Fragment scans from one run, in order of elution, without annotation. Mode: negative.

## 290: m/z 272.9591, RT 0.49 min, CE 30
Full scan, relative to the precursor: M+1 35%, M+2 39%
114.9882(10000)
130.9832(2169)

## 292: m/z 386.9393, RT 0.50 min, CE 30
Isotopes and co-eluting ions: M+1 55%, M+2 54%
114.9882(7642)
158.9779(10000)

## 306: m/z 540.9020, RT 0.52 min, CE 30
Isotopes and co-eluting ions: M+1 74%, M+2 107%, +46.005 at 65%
114.9874(6475)
158.9779(10000)
244.9632(3386)

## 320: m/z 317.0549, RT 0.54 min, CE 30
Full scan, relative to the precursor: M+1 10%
101.0240(2590)
122.9753(1969)
125.0252(1969)
134.9764(2404)
148.9907(4233)
152.9848(6963)
164.9860(10000)
225.0075(7271)
317.0567(6587)

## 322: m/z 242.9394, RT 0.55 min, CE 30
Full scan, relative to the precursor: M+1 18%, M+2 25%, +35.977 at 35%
114.9878(10000)

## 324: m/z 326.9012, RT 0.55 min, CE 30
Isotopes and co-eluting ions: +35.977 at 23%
114.9883(10000)
130.9831(1481)
158.9781(1722)

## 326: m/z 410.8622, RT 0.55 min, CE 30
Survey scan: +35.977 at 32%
114.9884(8149)
130.9845(744)
158.9783(10000)

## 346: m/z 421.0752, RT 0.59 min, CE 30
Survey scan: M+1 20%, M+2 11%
191.0559(10000)

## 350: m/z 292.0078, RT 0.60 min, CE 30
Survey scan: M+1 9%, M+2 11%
109.0287(419)
111.0442(520)
127.0399(1243)
173.0435(663)
191.0562(10000)

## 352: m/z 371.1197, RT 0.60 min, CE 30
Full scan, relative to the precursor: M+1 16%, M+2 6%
191.0560(10000)

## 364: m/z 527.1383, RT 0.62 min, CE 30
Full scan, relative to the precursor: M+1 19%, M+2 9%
110.9849(1593)
185.0222(10000)

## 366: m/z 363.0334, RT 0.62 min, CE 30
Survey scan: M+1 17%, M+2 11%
111.0081(6084)
115.0038(10000)
133.0139(9204)
191.0558(5840)

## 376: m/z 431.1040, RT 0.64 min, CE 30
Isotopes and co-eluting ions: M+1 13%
191.0566(10000)

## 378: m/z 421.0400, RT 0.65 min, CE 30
111.0085(6206)
191.0196(2649)
191.0559(10000)

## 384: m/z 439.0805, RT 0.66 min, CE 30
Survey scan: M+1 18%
134.9092(10000)

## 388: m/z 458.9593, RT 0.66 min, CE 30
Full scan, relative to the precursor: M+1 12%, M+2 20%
111.0083(10000)
173.0086(1565)
191.0196(9658)
191.0547(4612)

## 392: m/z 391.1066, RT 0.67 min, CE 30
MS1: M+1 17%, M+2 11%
111.0101(490)
217.0502(953)
317.0560(535)
373.0870(517)
391.1053(10000)

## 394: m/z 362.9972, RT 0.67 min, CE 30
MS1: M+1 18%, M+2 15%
111.0085(10000)
115.0036(4954)
133.0142(5562)
191.0561(3584)

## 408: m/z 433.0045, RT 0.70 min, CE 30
111.0076(10000)
133.0116(1830)
203.0200(4512)

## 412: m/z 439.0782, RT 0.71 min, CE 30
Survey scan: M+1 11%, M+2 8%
226.4131(10000)

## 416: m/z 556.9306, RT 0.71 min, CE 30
111.0082(4170)
173.0105(1342)
191.0186(10000)

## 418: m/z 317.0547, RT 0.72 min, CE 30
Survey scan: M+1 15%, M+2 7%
134.9755(2637)
152.9863(4182)
164.9870(10000)
206.9980(2065)
225.0087(6118)
317.0569(5454)

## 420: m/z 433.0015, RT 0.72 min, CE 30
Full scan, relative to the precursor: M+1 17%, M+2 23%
111.0087(10000)
129.0199(2385)
191.0187(8188)
203.0222(3035)

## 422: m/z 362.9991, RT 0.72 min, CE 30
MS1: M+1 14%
111.0082(10000)
133.0142(3079)
191.0564(1511)

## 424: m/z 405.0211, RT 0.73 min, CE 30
111.0086(4622)
125.0094(10000)
168.9992(8188)
191.0199(5586)
196.9939(9658)
301.0406(6489)

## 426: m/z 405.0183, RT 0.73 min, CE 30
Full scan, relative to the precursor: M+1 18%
111.0083(3540)
125.0090(10000)
168.9989(4844)
191.0196(4038)
196.9939(6172)
229.0567(3018)

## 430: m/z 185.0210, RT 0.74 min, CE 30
110.9842(10000)

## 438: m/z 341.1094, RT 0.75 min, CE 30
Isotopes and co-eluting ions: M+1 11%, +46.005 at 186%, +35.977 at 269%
113.7359(10000)

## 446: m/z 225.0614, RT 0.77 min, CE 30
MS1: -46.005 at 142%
182.5000(10000)

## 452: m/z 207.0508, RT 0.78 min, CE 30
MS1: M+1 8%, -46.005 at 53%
109.0278(10000)

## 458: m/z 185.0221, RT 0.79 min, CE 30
110.9838(10000)

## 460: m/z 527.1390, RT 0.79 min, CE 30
110.9857(1379)
185.0226(10000)

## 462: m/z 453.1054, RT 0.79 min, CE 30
317.0554(10000)

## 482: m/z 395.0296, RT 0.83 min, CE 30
153.0194(10000)

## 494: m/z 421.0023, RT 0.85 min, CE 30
111.0081(10000)
191.0203(4802)
191.0568(6157)
241.0052(1121)

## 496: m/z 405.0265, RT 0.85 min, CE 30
111.0084(10000)
169.0006(3643)
191.0559(4807)

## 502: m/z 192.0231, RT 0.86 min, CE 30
136.5248(10000)

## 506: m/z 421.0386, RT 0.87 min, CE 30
111.0084(10000)
191.0190(3557)
191.0576(5747)

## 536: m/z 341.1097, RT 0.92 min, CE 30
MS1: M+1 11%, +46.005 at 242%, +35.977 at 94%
161.0252(10000)

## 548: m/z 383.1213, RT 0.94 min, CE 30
121.0285(877)
191.0558(10000)

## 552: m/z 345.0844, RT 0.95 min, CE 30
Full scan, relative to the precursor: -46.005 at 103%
137.0245(10000)

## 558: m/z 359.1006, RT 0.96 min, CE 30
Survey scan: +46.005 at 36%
135.0449(10000)

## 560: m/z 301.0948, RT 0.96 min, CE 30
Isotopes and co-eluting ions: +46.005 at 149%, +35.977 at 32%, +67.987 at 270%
123.0069(10000)
139.0399(7427)

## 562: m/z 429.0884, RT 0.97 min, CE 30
191.0571(10000)

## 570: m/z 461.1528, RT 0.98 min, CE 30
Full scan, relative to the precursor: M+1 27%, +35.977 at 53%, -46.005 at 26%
256.3892(10000)

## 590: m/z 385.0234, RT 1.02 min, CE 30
153.0189(10000)

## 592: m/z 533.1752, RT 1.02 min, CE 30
191.0560(10000)

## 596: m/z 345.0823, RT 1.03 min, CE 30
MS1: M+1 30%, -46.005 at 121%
137.0246(10000)
139.0370(1021)

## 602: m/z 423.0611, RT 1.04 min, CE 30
163.0406(10000)

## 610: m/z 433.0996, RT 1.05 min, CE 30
168.0054(9727)
433.1013(10000)

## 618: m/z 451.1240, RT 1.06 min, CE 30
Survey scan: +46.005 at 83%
165.0201(10000)

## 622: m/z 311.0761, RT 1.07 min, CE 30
137.0240(10000)

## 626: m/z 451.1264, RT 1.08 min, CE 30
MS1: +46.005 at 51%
289.0719(10000)

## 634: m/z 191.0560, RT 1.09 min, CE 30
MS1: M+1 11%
111.0074(10000)

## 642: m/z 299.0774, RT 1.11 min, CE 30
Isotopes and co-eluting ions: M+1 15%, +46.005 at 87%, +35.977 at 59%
137.0237(10000)

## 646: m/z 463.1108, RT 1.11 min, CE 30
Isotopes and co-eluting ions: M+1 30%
168.0055(10000)

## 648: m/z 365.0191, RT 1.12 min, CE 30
109.0307(10000)

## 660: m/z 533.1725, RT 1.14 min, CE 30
191.0565(10000)

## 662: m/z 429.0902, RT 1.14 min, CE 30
191.0561(10000)

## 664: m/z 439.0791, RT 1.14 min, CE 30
117.4110(10000)
312.3635(9062)

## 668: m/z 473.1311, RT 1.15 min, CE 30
173.0452(10000)

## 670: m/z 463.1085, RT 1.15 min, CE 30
168.0055(10000)

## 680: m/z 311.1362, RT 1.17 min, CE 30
129.0890(5630)
137.0244(10000)

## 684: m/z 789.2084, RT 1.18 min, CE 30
517.1226(10000)

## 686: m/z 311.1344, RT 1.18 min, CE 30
189.0552(10000)

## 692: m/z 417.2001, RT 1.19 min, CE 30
128.0353(10000)

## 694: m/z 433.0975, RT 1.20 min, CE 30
124.0151(2639)
168.0063(10000)
433.1037(5146)

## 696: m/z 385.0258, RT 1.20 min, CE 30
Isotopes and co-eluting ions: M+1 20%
153.0193(10000)
345.5984(1752)

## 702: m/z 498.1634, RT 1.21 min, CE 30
281.0653(10000)

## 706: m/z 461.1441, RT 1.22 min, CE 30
357.8018(10000)

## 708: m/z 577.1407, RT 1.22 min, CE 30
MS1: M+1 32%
407.0758(10000)

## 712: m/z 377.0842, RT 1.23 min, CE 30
287.6197(10000)

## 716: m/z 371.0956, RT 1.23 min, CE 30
135.0466(9551)
173.0455(6284)
191.0553(10000)

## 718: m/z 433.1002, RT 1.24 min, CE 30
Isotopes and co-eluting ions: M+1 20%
168.0064(10000)
415.0906(1192)
433.1015(3894)

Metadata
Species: Ipomoea batatas
Acquired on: Shimadzu LCMS-9030
Study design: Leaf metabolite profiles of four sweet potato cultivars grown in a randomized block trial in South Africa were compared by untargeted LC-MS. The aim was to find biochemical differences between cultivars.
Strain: Bellevue
Material: leaves
Method: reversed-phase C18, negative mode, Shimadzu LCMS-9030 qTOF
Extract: 80% methanol
Data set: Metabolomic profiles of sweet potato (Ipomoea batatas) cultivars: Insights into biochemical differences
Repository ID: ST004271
